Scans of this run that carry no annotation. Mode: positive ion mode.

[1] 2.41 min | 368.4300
BEGIN PEAKS
368.430  100
181.055  11
305.040  11
290.031  9
270.139  8
221.150  7
300.682  7
84.082  6
194.062  6
366.416  6
101.058  6
131.002  6
232.950  6
173.978  6
343.154  6
351.110  6
140.067  6
207.004  6
END PEAKS

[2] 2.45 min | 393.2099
BEGIN PEAKS
393.209  100
149.024  29
329.179  10
270.233  6
318.991  5
269.066  5
131.003  5
293.162  4
202.166  4
237.106  4
111.981  4
167.038  4
371.012  4
168.035  4
296.923  4
318.037  4
331.857  4
347.110  4
END PEAKS

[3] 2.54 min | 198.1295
BEGIN PEAKS
91.053  100
128.952  18
154.965  18
176.979  17
102.946  12
140.956  11
152.953  10
138.062  10
140.979  10
123.012  9
116.976  9
177.029  8
92.058  8
123.076  8
141.937  8
170.789  8
106.992  8
142.142  8
END PEAKS

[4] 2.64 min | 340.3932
BEGIN PEAKS
340.393  100
139.005  19
282.280  17
202.888  16
241.104  16
235.070  12
163.072  12
243.068  12
204.942  12
234.961  12
250.975  12
91.053  11
261.042  11
150.012  11
206.940  11
131.002  10
273.079  10
296.303  10
END PEAKS

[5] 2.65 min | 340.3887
BEGIN PEAKS
340.392  100
192.012  15
206.927  14
211.060  11
169.026  10
168.054  10
279.016  10
205.964  10
231.139  10
292.045  10
177.007  9
265.025  9
110.954  9
157.104  9
109.100  8
197.128  8
209.013  8
277.010  8
END PEAKS

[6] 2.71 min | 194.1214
BEGIN PEAKS
135.045  100
107.048  61
194.118  21
108.053  18
178.012  8
143.953  8
128.001  8
174.085  7
177.091  7
82.933  6
180.923  6
153.062  6
82.977  6
137.092  6
150.018  6
80.993  6
148.111  5
122.088  5
END PEAKS

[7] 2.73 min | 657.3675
BEGIN PEAKS
657.369  100
622.029  20
300.916  12
111.118  10
469.523  10
113.061  10
136.081  10
191.031  10
187.925  9
585.588  9
326.140  8
366.873  8
507.789  8
529.011  8
455.281  8
227.096  8
477.993  8
485.181  8
END PEAKS

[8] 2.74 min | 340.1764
BEGIN PEAKS
86.976  100
122.021  92
189.982  88
108.969  80
278.094  80
242.986  77
260.950  75
287.131  75
229.049  72
314.343  67
161.133  63
197.081  63
200.989  63
135.115  62
142.953  62
247.171  60
237.140  57
253.057  57
END PEAKS

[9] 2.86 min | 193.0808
BEGIN PEAKS
135.044  100
107.050  37
90.904  12
136.046  12
112.947  11
146.948  9
126.946  9
165.131  9
131.930  8
138.067  7
115.979  7
123.015  6
133.020  6
136.955  6
139.033  6
171.972  6
149.106  4
END PEAKS

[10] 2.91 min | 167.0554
BEGIN PEAKS
84.959  100
120.082  26
108.071  13
151.023  11
123.086  7
140.863  7
85.063  6
139.009  6
143.999  6
93.067  6
75.025  6
97.992  6
110.035  6
80.070  5
77.003  5
139.122  5
125.988  4
112.077  4
END PEAKS

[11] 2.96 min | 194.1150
BEGIN PEAKS
135.045  100
107.049  83
194.116  22
149.015  10
82.981  9
106.072  9
81.072  9
98.062  9
179.038  9
144.957  8
93.022  7
113.939  7
102.939  7
109.051  7
159.083  7
98.976  6
84.959  6
135.089  6
END PEAKS

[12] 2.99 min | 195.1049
BEGIN PEAKS
135.044  100
107.048  78
136.046  17
124.112  13
79.053  13
105.035  12
114.978  10
115.061  9
108.052  9
115.957  9
138.951  8
92.954  8
171.983  8
133.988  7
128.930  7
129.024  7
120.954  7
193.180  6
END PEAKS

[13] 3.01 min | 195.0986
BEGIN PEAKS
135.044  100
107.048  10
152.952  7
141.006  5
123.973  5
136.048  5
152.933  5
98.060  4
100.991  4
91.052  4
100.076  4
125.979  4
149.023  4
146.819  4
153.068  4
96.089  3
134.939  3
158.892  3
END PEAKS

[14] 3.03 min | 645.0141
BEGIN PEAKS
645.011  100
242.157  73
230.152  62
482.452  52
541.007  52
622.003  44
262.123  42
303.120  36
278.128  35
511.929  35
455.984  35
616.801  35
177.114  34
217.133  34
261.013  32
326.980  32
119.086  31
404.901  30
END PEAKS

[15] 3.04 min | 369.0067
BEGIN PEAKS
355.955  100
339.964  97
121.104  87
138.988  82
248.921  71
272.957  69
101.061  65
208.974  64
222.948  64
242.902  64
120.980  62
312.222  62
125.017  60
165.039  60
288.100  58
367.110  58
308.917  56
124.974  54
END PEAKS

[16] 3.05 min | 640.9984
BEGIN PEAKS
602.025  100
622.027  48
410.066  38
224.166  36
439.426  36
88.060  34
292.180  34
487.243  31
460.853  31
609.492  31
635.429  31
212.142  30
312.038  30
581.026  30
448.928  29
490.911  29
608.363  28
516.295  28
END PEAKS

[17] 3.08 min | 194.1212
BEGIN PEAKS
135.044  100
107.049  80
136.043  21
79.055  11
151.101  9
80.945  9
134.941  9
103.053  8
178.894  8
108.051  8
122.988  7
169.980  6
178.986  5
END PEAKS

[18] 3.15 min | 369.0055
BEGIN PEAKS
100.970  100
94.076  76
353.963  71
146.974  68
311.953  65
225.046  63
283.076  63
243.972  60
281.093  60
286.981  60
226.131  59
276.926  57
118.980  56
284.845  56
120.981  55
282.968  55
317.193  55
250.869  52
END PEAKS

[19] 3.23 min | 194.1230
BEGIN PEAKS
135.043  100
107.050  30
136.046  11
144.980  8
147.002  8
150.060  8
108.051  7
122.023  7
154.074  7
155.081  7
124.115  7
84.961  6
142.026  5
136.008  5
84.990  5
125.961  5
152.966  5
130.062  4
END PEAKS

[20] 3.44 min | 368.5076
BEGIN PEAKS
86.042  100
331.815  95
149.011  84
92.059  83
276.973  81
294.045  81
237.036  80
289.980  77
124.040  75
306.896  75
247.937  73
289.129  72
307.997  72
111.043  69
222.963  67
167.023  66
213.097  61
285.107  61
END PEAKS

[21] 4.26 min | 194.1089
BEGIN PEAKS
135.044  100
107.051  53
123.986  14
116.971  10
128.050  9
149.085  9
135.093  8
144.984  8
134.924  8
183.036  8
102.950  7
109.928  7
123.964  7
131.954  7
176.085  6
131.000  6
177.036  6
END PEAKS

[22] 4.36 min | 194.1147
BEGIN PEAKS
135.044  100
107.051  42
154.073  11
80.992  7
117.937  7
140.999  7
84.961  6
135.019  6
132.936  6
116.934  6
136.100  6
167.943  5
98.061  5
168.923  5
168.985  5
103.022  4
131.000  4
108.924  3
END PEAKS

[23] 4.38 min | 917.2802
BEGIN PEAKS
296.254  100
268.964  11
332.919  10
233.164  9
236.109  8
837.807  8
136.072  8
383.312  8
641.768  8
310.930  8
409.164  8
580.920  8
200.951  7
781.449  7
297.264  7
434.880  7
677.980  7
424.880  6
END PEAKS

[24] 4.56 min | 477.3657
BEGIN PEAKS
250.177  100
251.184  20
276.887  16
284.153  14
362.927  13
320.163  13
336.998  12
456.999  12
419.162  11
272.206  10
372.759  10
388.104  10
117.998  10
303.914  10
367.905  10
335.160  8
170.091  8
162.921  7
END PEAKS

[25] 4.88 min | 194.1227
BEGIN PEAKS
135.044  100
107.050  81
148.086  10
149.106  10
138.936  9
108.055  8
79.056  7
138.040  7
101.947  7
115.937  6
136.044  4
END PEAKS

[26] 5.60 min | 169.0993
BEGIN PEAKS
84.960  100
113.983  17
129.927  9
140.122  9
94.073  8
131.001  6
102.968  5
END PEAKS

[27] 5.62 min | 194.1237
BEGIN PEAKS
135.044  100
107.050  17
124.087  16
105.075  13
98.977  12
192.114  12
98.060  12
153.105  11
133.068  11
92.060  10
108.054  9
95.049  9
148.082  8
149.105  8
136.087  7
136.036  6
136.957  6
END PEAKS

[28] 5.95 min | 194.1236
BEGIN PEAKS
135.045  100
107.048  55
136.049  21
130.968  9
155.002  9
117.936  8
106.078  7
108.913  7
125.093  7
137.096  6
108.053  6
84.957  6
140.949  5
126.937  5
137.074  5
100.937  5
83.931  5
190.923  4
END PEAKS

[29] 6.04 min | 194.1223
BEGIN PEAKS
135.045  100
107.049  94
138.091  10
100.938  10
168.080  8
128.031  8
95.051  7
83.084  7
89.959  7
149.104  5
154.075  5
END PEAKS

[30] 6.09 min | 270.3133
BEGIN PEAKS
186.225  100
159.103  71
174.904  71
100.933  67
179.121  67
223.135  65
213.142  64
264.095  64
255.099  63
231.073  59
100.075  56
136.956  53
222.143  52
149.073  51
110.105  48
249.079  48
210.080  47
121.101  45
END PEAKS

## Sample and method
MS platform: maXis
Method: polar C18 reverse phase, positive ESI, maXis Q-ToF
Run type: blank
Project: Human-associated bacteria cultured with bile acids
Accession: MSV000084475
